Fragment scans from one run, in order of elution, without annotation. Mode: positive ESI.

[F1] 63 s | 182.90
Ion m/z: 51.41; 68.46; 70.59; 86.33; 88.83; 98.82; 115.81; 124.80; 133.14; 133.79; 134.75; 142.78; 143.11; 144.98; 152.73; 152.85; 154.77; 156.75; 156.85; 172.73; 174.72
Abundance: 31.30; 29.05; 23.47; 22.35; 32.42; 31.86; 23.47; 72.12; 6.70; 79.39; 49.17; 100.00; 10.62; 9.50; 23.47; 16.76; 25.15; 24.58; 15.09; 27.95; 26.27

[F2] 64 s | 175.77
Ion m/z: 46.05; 66.09; 74.08; 83.02; 83.32; 104.35; 120.78; 120.81; 122.78; 129.88; 133.79; 136.92; 138.70; 138.76; 138.77; 139.76; 140.76; 154.77; 156.75; 158.75; 174.24
Abundance: 33.33; 36.67; 26.67; 36.67; 34.16; 39.20; 49.17; 34.16; 100.00; 8.33; 52.51; 37.49; 35.84; 74.99; 40.00; 34.16; 96.69; 38.35; 84.13; 69.20; 48.35

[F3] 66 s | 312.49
Ion m/z: 104.88; 134.75; 212.12; 225.55; 226.74; 233.57; 245.55; 251.23; 263.55; 265.54; 273.53; 276.52; 277.52; 278.51; 287.55; 288.49; 290.99; 294.51; 295.51; 299.48; 312.50; 312.75
Abundance: 14.89; 24.80; 24.11; 31.18; 24.11; 41.14; 29.79; 21.97; 24.80; 32.62; 26.25; 100.00; 29.79; 27.64; 26.25; 30.49; 38.99; 50.34; 34.74; 36.16; 43.26; 14.89

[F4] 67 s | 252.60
Ion m/z: 92.91; 98.84; 115.87; 120.83; 124.08; 131.56; 158.71; 162.71; 172.73; 174.75; 175.05; 180.70; 183.65; 193.68; 197.81; 199.65; 206.13; 216.63; 217.63; 234.62; 236.62; 252.60
Abundance: 40.58; 34.77; 36.94; 32.62; 23.18; 29.69; 31.15; 28.25; 34.77; 39.84; 29.69; 37.67; 36.94; 51.42; 21.73; 34.77; 20.29; 73.19; 65.23; 100.00; 42.04; 29.69

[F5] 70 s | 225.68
Ion m/z: 77.20; 104.81; 116.77; 117.77; 120.78; 134.63; 136.75; 152.74; 156.75; 162.71; 166.73; 170.77; 174.74; 182.65; 184.71; 192.69; 193.18; 193.84; 210.20
Abundance: 37.77; 42.21; 47.78; 56.64; 86.62; 59.96; 43.31; 58.89; 100.00; 44.43; 48.88; 38.87; 38.87; 39.99; 50.00; 48.88; 45.56; 84.42; 33.33

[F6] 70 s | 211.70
Ion m/z: 95.91; 100.85; 104.81; 106.81; 122.80; 124.80; 133.22; 133.79; 133.93; 134.75; 136.87; 138.76; 140.77; 140.79; 142.79; 154.75; 158.75; 170.69; 170.73; 174.73
Abundance: 5.51; 40.38; 31.20; 44.95; 33.96; 51.37; 44.04; 100.00; 17.44; 30.27; 8.26; 48.61; 33.03; 41.28; 48.61; 26.61; 40.38; 30.27; 38.55; 33.96

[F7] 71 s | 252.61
Ion m/z: 101.06; 110.19; 117.36; 122.91; 150.75; 151.86; 174.65; 178.50; 180.67; 195.94; 198.65; 199.65; 200.90; 207.11; 208.65; 214.62; 216.64; 218.64; 234.62; 235.62; 236.62; 252.60
Abundance: 10.28; 16.67; 17.38; 15.95; 14.89; 14.54; 19.86; 21.63; 18.43; 14.18; 84.03; 18.80; 7.09; 14.54; 19.52; 17.74; 29.08; 46.09; 100.00; 24.11; 22.00; 26.95

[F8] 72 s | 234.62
Ion m/z: 97.85; 104.81; 114.89; 124.80; 133.79; 138.78; 152.72; 157.75; 175.33; 198.65; 200.12; 201.66; 205.64; 209.64; 209.66; 212.63; 231.60; 234.62
Abundance: 34.86; 32.91; 32.91; 42.14; 40.82; 33.54; 34.23; 34.86; 34.86; 61.23; 26.98; 35.55; 32.25; 50.68; 34.23; 42.14; 32.91; 100.00

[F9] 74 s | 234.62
Ion m/z: 46.78; 80.78; 120.34; 130.82; 132.77; 132.88; 134.75; 137.02; 142.60; 146.58; 156.76; 160.84; 169.73; 184.71; 198.65; 199.05; 200.65; 203.03; 216.63; 230.61; 234.62
Abundance: 40.50; 49.63; 40.50; 32.25; 29.76; 38.04; 36.38; 22.31; 32.25; 32.25; 32.25; 42.99; 33.91; 66.11; 66.94; 14.88; 36.38; 28.93; 37.21; 38.04; 100.00

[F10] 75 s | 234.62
Ion m/z: 64.03; 72.46; 79.12; 93.79; 97.86; 132.76; 142.79; 151.11; 156.73; 158.72; 168.98; 174.77; 178.67; 188.64; 192.17; 198.66; 199.66; 215.65; 216.64; 217.65; 234.63
Abundance: 21.01; 30.44; 31.15; 28.98; 33.33; 26.10; 34.06; 23.91; 31.88; 53.61; 15.94; 26.10; 27.54; 26.81; 23.19; 100.00; 30.44; 32.59; 46.39; 28.25; 76.81

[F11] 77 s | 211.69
Ion m/z: 74.68; 76.03; 84.84; 84.90; 88.83; 97.83; 113.93; 116.77; 119.97; 124.80; 127.76; 133.79; 134.75; 134.79; 135.29; 138.77; 142.78; 143.29; 146.01; 169.68; 176.74
Abundance: 42.29; 4.06; 52.00; 42.29; 52.00; 45.53; 30.08; 37.40; 8.13; 100.00; 46.31; 84.57; 60.99; 40.65; 38.21; 57.71; 36.57; 40.65; 27.64; 40.65; 42.29

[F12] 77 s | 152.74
Ion m/z: 71.79; 95.57; 116.77; 117.76; 119.18; 133.80; 134.76; 138.76; 152.74
Abundance: 45.83; 37.50; 76.66; 41.67; 7.50; 54.15; 100.00; 26.66; 30.00

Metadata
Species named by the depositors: Bryozoans and Tunicates
Instrument: maXis
Study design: Benthic interaction samples (mostly bryozoans and tunicates) were collected from ARMS plates in Moorea.
Preparation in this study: Extracted with ethyl acetate and methanol; UPLC-MS/MS on a Bruker maXis qTOF.
Setting: ARMS plates, Moorea, Pacific Ocean
Method: UPLC-MS/MS qTOF maXis
Extract: ethyl acetate and methanol
Project: Moorea Interactions 2014 UPLC-MS/MS qTOF Maxis
Accession: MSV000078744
